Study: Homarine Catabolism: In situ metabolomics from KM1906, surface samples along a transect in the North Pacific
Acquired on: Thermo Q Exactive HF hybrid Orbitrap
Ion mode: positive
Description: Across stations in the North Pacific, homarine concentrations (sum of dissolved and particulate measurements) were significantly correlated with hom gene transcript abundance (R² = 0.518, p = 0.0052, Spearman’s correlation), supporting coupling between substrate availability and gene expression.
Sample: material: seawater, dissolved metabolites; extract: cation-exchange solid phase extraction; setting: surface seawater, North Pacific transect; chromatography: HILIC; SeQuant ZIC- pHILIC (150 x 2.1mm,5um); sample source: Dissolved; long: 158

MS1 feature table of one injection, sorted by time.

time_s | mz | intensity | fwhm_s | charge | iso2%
385 | 432.238 | 1.7e4 | 9 | - | -
385 | 129.139 | 1.7e4 | 18 | - | -
385 | 371.327 | 1.7e4 | 15 | - | -
385 | 239.128 | 1.6e4 | 8 | - | -
385 | 184.108 | 1.6e4 | 19 | - | -
385 | 428.276 | 1.5e4 | 17 | - | -
385 | 113.060 | 1.5e4 | 14 | - | -
386 | 71.050 | 1.7e4 | 10 | - | -
386 | 112.112 | 1.7e4 | 15 | - | -
386 | 337.330 | 1.6e4 | 8 | - | -
386 | 164.107 | 1.5e4 | 18 | - | -
387 | 193.134 | 2.4e4 | 61 | - | -
387 | 258.279 | 2.0e4 | 44 | - | -
387 | 141.066 | 2.0e4 | 32 | - | -
388 | 122.072 | 2.2e4 | 26 | - | -
388 | 160.023 | 2.1e4 | 45 | - | -
388 | 142.004 | 1.9e4 | 38 | - | -
388 | 189.149 | 1.5e4 | 33 | - | -
389 | 261.121 | 7.4e4 | 186 | - | -
390 | 137.046 | 5.0e4 | 31 | - | -
390 | 126.055 | 2.7e4 | 9 | - | -
390 | 180.982 | 1.7e4 | 26 | - | -
390 | 302.305 | 1.5e4 | 5 | - | -
391 | 90.092 | 4.9e4 | 58 | - | -
391 | 225.033 | 3.1e4 | 24 | - | -
391 | 114.105 | 1.8e4 | 44 | - | -
391 | 240.919 | 1.5e4 | 8 | - | -
392 | 139.112 | 1.9e4 | 49 | - | -
392 | 251.985 | 1.9e4 | 63 | - | -
392 | 330.264 | 1.9e4 | 33 | - | -
392 | 142.086 | 1.8e4 | 56 | - | -
393 | 382.130 | 2.1e4 | 28 | - | -
393 | 78.956 | 1.7e4 | 7 | - | -
395 | 382.877 | 2.4e4 | 17 | - | -
396 | 284.295 | 1.7e4 | 11 | - | -
397 | 141.034 | 6.2e4 | 33 | - | -
397 | 160.097 | 1.6e4 | 23 | - | -
397 | 179.064 | 1.6e4 | 38 | - | -
398 | 73.065 | 1.8e4 | 36 | - | -
398 | 438.379 | 1.7e4 | 47 | - | -
398 | 227.212 | 1.6e4 | 21 | - | -
398 | 122.060 | 1.6e4 | 13 | - | -
398 | 288.253 | 1.5e4 | 7 | - | -
399 | 115.087 | 1.6e4 | 12 | - | -
400 | 428.276 | 1.7e4 | 14 | - | -
400 | 394.353 | 1.7e4 | 35 | - | -
401 | 133.097 | 2.0e4 | 30 | - | -
401 | 194.997 | 1.8e4 | 35 | - | -
401 | 126.128 | 1.5e4 | 7 | - | -
402 | 188.966 | 2.7e4 | 19 | - | -
402 | 217.061 | 1.9e4 | 27 | - | -
402 | 148.039 | 1.8e4 | 53 | - | -
402 | 151.112 | 1.7e4 | 36 | - | -
402 | 198.113 | 1.6e4 | 20 | - | -
403 | 447.347 | 1.5e4 | 25 | - | -
403 | 136.112 | 1.5e4 | 19 | - | -
403 | 230.065 | 1.5e4 | 6 | - | -
404 | 140.034 | 4.1e4 | 23 | - | -
405 | 71.050 | 1.6e4 | 6 | - | -
406 | 98.091 | 2.1e4 | 22 | - | -
406 | 340.349 | 1.9e4 | 48 | - | -
407 | 190.964 | 3.0e4 | 22 | - | -
407 | 114.055 | 1.9e4 | 32 | - | -
407 | 170.118 | 1.8e4 | 45 | - | -
407 | 259.169 | 1.5e4 | 21 | - | -
408 | 144.102 | 2.8e4 | 26 | - | -
408 | 164.971 | 1.5e4 | 10 | - | -
409 | 143.107 | 1.5e4 | 17 | - | -
410 | 269.057 | 4.3e4 | 22 | - | -
411 | 172.097 | 4.1e4 | 63 | - | -
411 | 285.973 | 3.3e4 | 27 | - | -
411 | 401.888 | 1.5e4 | 9 | - | -
412 | 118.052 | 4.5e4 | 6 | - | -
412 | 249.185 | 1.7e4 | 17 | - | -
412 | 186.113 | 1.5e4 | 12 | - | -
413 | 199.127 | 4.7e4 | 5 | - | -
413 | 457.069 | 3.9e4 | 13 | - | -
413 | 98.090 | 2.0e4 | 19 | - | -
413 | 153.127 | 1.6e4 | 6 | - | -
414 | 226.211 | 2.0e4 | 46 | - | -
414 | 330.959 | 1.8e4 | 21 | - | -
415 | 204.066 | 1.7e4 | 7 | - | -
415 | 82.066 | 1.7e4 | 48 | - | -
415 | 164.971 | 1.6e4 | 12 | - | -
415 | 137.057 | 2.1e4 | 8 | - | -
415 | 468.973 | 2.0e4 | 18 | - | -
415 | 180.066 | 1.8e4 | 20 | - | -
415 | 371.327 | 1.5e4 | 26 | - | -
415 | 136.076 | 1.5e4 | 55 | - | -
416 | 96.056 | 4.7e4 | 7 | - | -
416 | 162.113 | 3.5e4 | 25 | - | -
416 | 120.056 | 3.4e4 | 15 | - | -
416 | 231.134 | 3.0e4 | 27 | - | -
416 | 183.161 | 2.1e4 | 52 | - | -
416 | 140.082 | 1.6e4 | 19 | - | -
416 | 97.051 | 1.5e4 | 5 | - | -
416 | 121.040 | 1.5e4 | 27 | - | -
416 | 239.150 | 1.5e4 | 7 | - | -
416 | 183.169 | 1.5e4 | 47 | - | -
416 | 246.243 | 1.5e4 | 28 | - | -
417 | 156.991 | 3.2e4 | 33 | - | -
417 | 85.051 | 2.8e4 | 22 | - | -
417 | 146.081 | 1.8e4 | 14 | - | -
417 | 113.046 | 1.7e4 | 15 | - | -
417 | 102.067 | 1.6e4 | 24 | - | -
417 | 105.070 | 1.5e4 | 8 | - | -
418 | 208.118 | 2.1e4 | 20 | - | -
418 | 99.025 | 1.8e4 | 15 | - | -
418 | 144.077 | 1.8e4 | 12 | - | -
420 | 98.091 | 3.4e4 | 16 | - | -
420 | 174.113 | 2.6e4 | 23 | - | -
420 | 136.112 | 1.9e4 | 15 | - | -
420 | 152.071 | 1.9e4 | 28 | - | -
420 | 122.072 | 1.9e4 | 28 | - | -
420 | 416.374 | 1.8e4 | 8 | - | -
420 | 149.117 | 1.6e4 | 9 | - | -
420 | 117.066 | 1.5e4 | 36 | - | -
421 | 111.081 | 2.2e4 | 10 | - | -
421 | 243.055 | 2.1e4 | 14 | - | -
421 | 70.041 | 1.7e4 | 11 | - | -
421 | 73.040 | 1.6e4 | 12 | - | -
421 | 196.081 | 1.6e4 | 10 | - | -
422 | 223.084 | 4.1e4 | 27 | - | -
422 | 153.077 | 1.9e4 | 23 | - | -
422 | 126.092 | 1.8e4 | 20 | - | -
423 | 227.079 | 2.4e4 | 19 | - | -
423 | 198.149 | 2.3e4 | 48 | - | -
423 | 113.071 | 2.2e4 | 32 | - | -
423 | 445.165 | 1.9e4 | 14 | - | -
423 | 157.170 | 1.7e4 | 67 | - | -
423 | 334.311 | 1.7e4 | 60 | - | -
423 | 286.213 | 1.6e4 | 6 | - | -
423 | 234.918 | 1.4e4 | 7 | - | -
424 | 112.051 | 6.1e4 | 31 | - | -
424 | 119.992 | 4.3e4 | 5 | - | -
424 | 242.223 | 2.5e4 | 38 | - | -
424 | 162.985 | 1.9e4 | 30 | - | -
424 | 126.075 | 1.9e4 | 86 | - | -
424 | 180.057 | 1.8e4 | 9 | - | -
424 | 98.061 | 1.7e4 | 16 | - | -
424 | 244.118 | 1.5e4 | 7 | - | -
424 | 116.045 | 1.4e4 | 8 | - | -
425 | 233.090 | 7.8e4 | 18 | - | -
425 | 329.280 | 4.5e4 | 113 | - | -
425 | 73.085 | 2.6e4 | 33 | - | -
425 | 251.223 | 2.2e4 | 50 | - | -
425 | 401.888 | 2.2e4 | 9 | - | -
425 | 164.067 | 1.8e4 | 13 | - | -
425 | 208.170 | 1.7e4 | 46 | - | -
425 | 141.983 | 1.7e4 | 70 | - | -
425 | 188.948 | 1.4e4 | 4 | - | -
426 | 113.060 | 1.9e4 | 35 | - | -
426 | 126.128 | 1.6e4 | 21 | - | -
427 | 80.948 | 2.0e4 | 57 | - | -
427 | 154.050 | 4.4e4 | 30 | - | -
427 | 193.002 | 4.3e4 | 140 | - | -
427 | 165.139 | 2.0e4 | 28 | - | -
427 | 138.092 | 1.6e4 | 13 | - | -
427 | 117.066 | 1.5e4 | 8 | - | -
428 | 208.935 | 2.8e4 | 17 | - | -
428 | 154.086 | 2.6e4 | 40 | - | -
428 | 170.154 | 2.3e4 | 60 | - | -
428 | 158.081 | 2.3e4 | 30 | - | -
428 | 313.176 | 2.1e4 | 13 | - | -
428 | 78.956 | 1.9e4 | 7 | - | -
428 | 202.108 | 1.8e4 | 10 | - | -
428 | 127.112 | 1.7e4 | 16 | - | -
428 | 99.038 | 1.5e4 | 18 | - | -
429 | 200.968 | 2.2e4 | 38 | - | -
429 | 104.107 | 1.8e4 | 42 | - | -
430 | 209.013 | 3.0e4 | 18 | - | -
430 | 184.133 | 1.9e4 | 12 | - | -
431 | 136.022 | 6.9e4 | 6 | - | -
431 | 148.097 | 3.8e4 | 28 | - | -
431 | 371.327 | 2.1e4 | 7 | - | -
431 | 284.295 | 1.8e4 | 20 | - | -
432 | 178.986 | 3.9e4 | 79 | - | -
432 | 288.290 | 3.6e4 | 13 | - | -
432 | 178.123 | 2.5e4 | 16 | - | -
432 | 445.165 | 2.5e4 | 6 | - | -
432 | 170.118 | 2.2e4 | 5 | - | -
432 | 216.123 | 1.9e4 | 29 | - | -
433 | 189.066 | 5.4e4 | 26 | - | -
433 | 107.086 | 2.4e4 | 26 | - | -
433 | 127.050 | 1.9e4 | 7 | - | -
434 | 216.095 | 5.0e4 | 42 | - | -
435 | 257.153 | 4.8e4 | 23 | - | -
435 | 162.985 | 2.5e4 | 13 | - | -
435 | 95.019 | 2.2e4 | 23 | - | -
436 | 161.096 | 6.6e4 | 106 | - | -
436 | 536.166 | 3.2e4 | 49 | - | -
436 | 71.050 | 2.4e4 | 27 | - | -
436 | 189.149 | 2.0e4 | 23 | - | -
436 | 209.153 | 1.9e4 | 7 | - | -
436 | 166.975 | 1.8e4 | 21 | - | -
437 | 244.191 | 5.4e4 | 59 | - | -
437 | 212.033 | 4.3e4 | 25 | - | -
437 | 150.027 | 3.5e4 | 22 | - | -
437 | 211.108 | 3.4e4 | 93 | - | -
437 | 124.039 | 2.1e4 | 4 | - | -
437 | 103.087 | 5.3e4 | 36 | - | -
437 | 180.381 | 4.1e4 | 22 | - | -
437 | 151.097 | 3.5e4 | 20 | - | -
437 | 155.107 | 2.8e4 | 71 | - | -
438 | 115.948 | 4.8e4 | 18 | - | -
438 | 163.001 | 4.0e4 | 22 | - | -
438 | 360.181 | 2.8e4 | 25 | - | -
438 | 168.946 | 2.5e4 | 31 | - | -
438 | 117.139 | 2.4e4 | 8 | - | -
438 | 240.919 | 2.4e4 | 27 | - | -
439 | 239.065 | 3.7e4 | 36 | - | -
439 | 136.994 | 3.6e4 | 26 | - | -
439 | 342.107 | 2.8e4 | 13 | - | -
439 | 186.185 | 2.5e4 | 35 | - | -
439 | 181.122 | 2.2e4 | 22 | - | -
439 | 133.105 | 2.2e4 | 14 | - | -
439 | 136.062 | 2.1e4 | 56 | - | -
440 | 88.051 | 4.1e4 | 60 | - | -
440 | 181.646 | 3.8e4 | 25 | - | -
440 | 285.200 | 3.4e4 | 28 | - | -
440 | 140.046 | 2.5e4 | 16 | - | -
440 | 108.927 | 2.5e4 | 23 | - | -
440 | 239.128 | 2.1e4 | 22 | - | -
441 | 165.988 | 8.1e4 | 19 | - | -
441 | 290.269 | 6.1e4 | 103 | - | -
441 | 193.095 | 4.6e4 | 31 | - | -
441 | 101.071 | 3.4e4 | 35 | - | -
441 | 214.984 | 2.9e4 | 34 | - | -
441 | 188.032 | 2.9e4 | 17 | - | -
441 | 145.995 | 2.4e4 | 12 | - | -
442 | 227.292 | 4.1e4 | 27 | - | -
442 | 175.072 | 3.5e4 | 24 | - | -
442 | 104.969 | 3.2e4 | 18 | - | -
442 | 140.143 | 2.8e4 | 19 | - | -
442 | 469.939 | 2.6e4 | 21 | - | -
442 | 123.991 | 1.8e4 | 11 | - | -
442 | 122.060 | 1.8e4 | 13 | - | -
443 | 100.937 | 8.6e4 | 19 | - | -
443 | 150.965 | 4.0e4 | 15 | - | -
443 | 187.126 | 3.7e4 | 23 | - | -
443 | 198.185 | 2.9e4 | 20 | - | -
443 | 382.130 | 2.8e4 | 31 | - | -
443 | 340.348 | 2.7e4 | 21 | - | -
443 | 135.011 | 2.7e4 | 14 | - | -
444 | 220.133 | 7.8e4 | 141 | - | -
444 | 322.910 | 2.5e4 | 42 | - | -
444 | 111.081 | 2.0e4 | 27 | - | -
445 | 120.091 | 7.1e4 | 14 | - | -
445 | 90.917 | 3.2e4 | 21 | - | -
445 | 384.359 | 3.1e4 | 17 | - | -
445 | 95.019 | 2.3e4 | 6 | - | -
445 | 97.065 | 2.2e4 | 83 | - | -
445 | 113.060 | 1.9e4 | 46 | - | -
446 | 312.041 | 7.6e4 | 108 | - | -
446 | 294.076 | 2.4e4 | 13 | - | -
446 | 123.946 | 1.9e4 | 14 | - | -
447 | 148.112 | 2.9e4 | 35 | - | -
447 | 242.046 | 2.7e4 | 20 | - | -
447 | 288.290 | 2.4e4 | 30 | - | -
447 | 105.069 | 2.2e4 | 8 | - | -
447 | 209.013 | 2.0e4 | 6 | - | -
448 | 164.092 | 2.3e4 | 16 | - | -
448 | 680.481 | 2.1e4 | 32 | - | -
449 | 151.050 | 2.8e4 | 11 | - | -
449 | 174.113 | 2.3e4 | 15 | - | -
449 | 73.085 | 2.3e4 | 12 | - | -
449 | 141.091 | 2.2e4 | 8 | - | -
449 | 197.067 | 7.7e4 | 24 | - | -
449 | 235.081 | 6.2e4 | 185 | - | -
449 | 335.978 | 4.5e4 | 73 | - | -
449 | 430.058 | 4.3e4 | 20 | - | -
449 | 66.035 | 4.1e4 | 20 | - | -
449 | 60.058 | 3.7e4 | 62 | - | -
449 | 416.847 | 3.4e4 | 5 | - | -
449 | 195.088 | 3.3e4 | 169 | - | -
449 | 86.097 | 3.3e4 | 18 | - | -
449 | 107.061 | 2.9e4 | 16 | - | -
449 | 148.039 | 2.7e4 | 12 | - | -
449 | 142.004 | 2.1e4 | 27 | - | -
450 | 259.997 | 7.5e4 | 20 | - | -
450 | 96.045 | 7.3e4 | 24 | - | -
450 | 234.185 | 5.7e4 | 46 | - | -
450 | 96.056 | 4.7e4 | 21 | - | -
450 | 354.099 | 4.0e4 | 27 | - | -
450 | 120.056 | 3.8e4 | 18 | - | -
450 | 204.123 | 3.0e4 | 14 | - | -
450 | 414.951 | 2.4e4 | 6 | - | -
450 | 216.160 | 2.1e4 | 14 | - | -
450 | 84.081 | 2.0e4 | 40 | - | -
450 | 157.170 | 1.9e4 | 5 | - | -
450 | 170.154 | 1.8e4 | 53 | - | -
450 | 251.985 | 1.8e4 | 35 | - | -
450 | 116.053 | 1.7e4 | 50 | - | -
451 | 119.084 | 6.6e4 | 18 | - | -
451 | 126.105 | 3.9e4 | 25 | - | -
451 | 186.185 | 2.9e4 | 20 | - | -
451 | 158.081 | 2.8e4 | 37 | - | -
451 | 115.076 | 2.5e4 | 15 | - | -
451 | 213.093 | 2.4e4 | 13 | - | -
451 | 182.153 | 2.4e4 | 15 | - | -
451 | 62.073 | 2.2e4 | 12 | - | -
451 | 180.102 | 2.2e4 | 21 | - | -
451 | 143.107 | 2.2e4 | 34 | - | -
451 | 177.063 | 2.0e4 | 14 | - | -
452 | 112.087 | 3.1e4 | 20 | - | -
452 | 109.076 | 2.8e4 | 41 | - | -
452 | 324.217 | 1.7e4 | 14 | - | -
453 | 141.066 | 4.1e4 | 33 | - | -
453 | 133.105 | 2.3e4 | 32 | - | -
453 | 147.081 | 2.2e4 | 46 | - | -
453 | 185.165 | 2.1e4 | 41 | - | -
453 | 262.144 | 2.0e4 | 15 | - | -
453 | 222.113 | 1.8e4 | 5 | - | -
453 | 136.062 | 1.8e4 | 77 | - | -
453 | 202.144 | 1.6e4 | 17 | - | -
454 | 98.091 | 3.3e4 | 9 | - | -
454 | 191.045 | 3.1e4 | 22 | - | -
454 | 153.077 | 1.9e4 | 38 | - | -
454 | 318.028 | 1.8e4 | 56 | - | -
454 | 202.108 | 1.6e4 | 30 | - | -
455 | 176.139 | 4.5e4 | 26 | - | -
455 | 75.094 | 2.4e4 | 46 | - | -
455 | 139.112 | 2.1e4 | 36 | - | -
455 | 98.061 | 2.0e4 | 64 | - | -
455 | 154.086 | 2.0e4 | 24 | - | -
455 | 286.213 | 1.8e4 | 14 | - | -
456 | 126.066 | 3.1e4 | 35 | - | -
456 | 130.050 | 2.9e4 | 21 | - | -
456 | 198.149 | 2.3e4 | 21 | - | -
456 | 188.032 | 2.2e4 | 64 | - | -
456 | 117.139 | 2.2e4 | 66 | - | -
456 | 261.144 | 1.8e4 | 7 | - | -
457 | 111.044 | 5.8e4 | 21 | - | -
457 | 240.952 | 2.0e4 | 15 | - | -
457 | 209.154 | 1.6e4 | 9 | - | -
458 | 98.091 | 3.3e4 | 7 | - | -
458 | 343.154 | 2.2e4 | 6 | - | -
458 | 133.072 | 2.0e4 | 9 | - | -
458 | 101.080 | 2.0e4 | 21 | - | -
458 | 396.395 | 1.6e4 | 69 | - | -
458 | 102.067 | 1.5e4 | 18 | - | -
458 | 96.032 | 1.5e4 | 10 | - | -
459 | 151.097 | 2.5e4 | 12 | - | -
459 | 174.055 | 2.4e4 | 31 | - | -
459 | 352.909 | 2.2e4 | 21 | - | -
459 | 144.077 | 2.1e4 | 6 | - | -
459 | 126.092 | 2.0e4 | 11 | - | -
459 | 227.201 | 1.7e4 | 45 | - | -
459 | 141.983 | 1.7e4 | 43 | - | -
460 | 212.212 | 2.7e4 | 74 | - | -
460 | 188.128 | 2.2e4 | 25 | - | -
460 | 157.170 | 2.1e4 | 81 | - | -
460 | 332.186 | 2.0e4 | 20 | - | -
460 | 106.066 | 1.6e4 | 8 | - | -
460 | 71.069 | 1.6e4 | 63 | - | -
460 | 246.243 | 1.6e4 | 12 | - | -
460 | 240.232 | 1.6e4 | 5 | - | -
460 | 117.066 | 1.5e4 | 8 | - | -
460 | 68.050 | 1.5e4 | 63 | - | -
460 | 211.097 | 1.5e4 | 11 | - | -
460 | 356.280 | 1.5e4 | 7 | - | -
461 | 313.176 | 2.3e4 | 15 | - | -
461 | 251.223 | 2.3e4 | 79 | - | -
461 | 125.082 | 2.2e4 | 46 | - | -
461 | 258.963 | 1.8e4 | 9 | - | -
461 | 95.019 | 1.7e4 | 18 | - | -
461 | 447.347 | 1.6e4 | 10 | - | -
461 | 73.065 | 1.6e4 | 33 | - | -
461 | 268.155 | 1.6e4 | 9 | - | -
461 | 71.050 | 1.5e4 | 20 | - | -
462 | 191.111 | 5.2e4 | 172 | - | -
462 | 138.137 | 4.3e4 | 23 | - | -
462 | 140.107 | 3.3e4 | 20 | - | -
462 | 109.065 | 1.8e4 | 10 | - | -
462 | 160.023 | 1.8e4 | 59 | - | -
462 | 210.930 | 1.6e4 | 13 | - | -
462 | 234.134 | 1.6e4 | 6 | - | -
463 | 99.092 | 2.2e4 | 15 | - | -
463 | 89.060 | 1.8e4 | 26 | - | -
463 | 78.956 | 2.2e4 | 49 | - | -
464 | 128.107 | 1.8e4 | 33 | - | -
464 | 158.137 | 1.5e4 | 9 | - | -
465 | 142.080 | 4.4e4 | 6 | - | -
465 | 191.139 | 2.7e4 | 21 | - | -
465 | 114.067 | 1.7e4 | 25 | - | -
465 | 506.040 | 1.5e4 | 10 | - | -
465 | 264.160 | 1.4e4 | 9 | - | -
466 | 135.055 | 4.7e4 | 21 | - | -
466 | 155.154 | 2.3e4 | 34 | - | -
466 | 226.211 | 1.8e4 | 43 | - | -
466 | 284.295 | 1.5e4 | 8 | - | -
467 | 168.158 | 1.6e4 | 5 | - | -
468 | 286.117 | 2.2e4 | 26 | - | -
468 | 243.207 | 1.8e4 | 46 | - | -
469 | 295.058 | 1.8e4 | 21 | - | -
469 | 244.264 | 1.8e4 | 44 | - | -
469 | 189.149 | 1.5e4 | 22 | - | -
470 | 319.055 | 1.8e4 | 37 | - | -
471 | 127.050 | 7.0e4 | 25 | - | -
471 | 112.040 | 4.8e4 | 20 | - | -
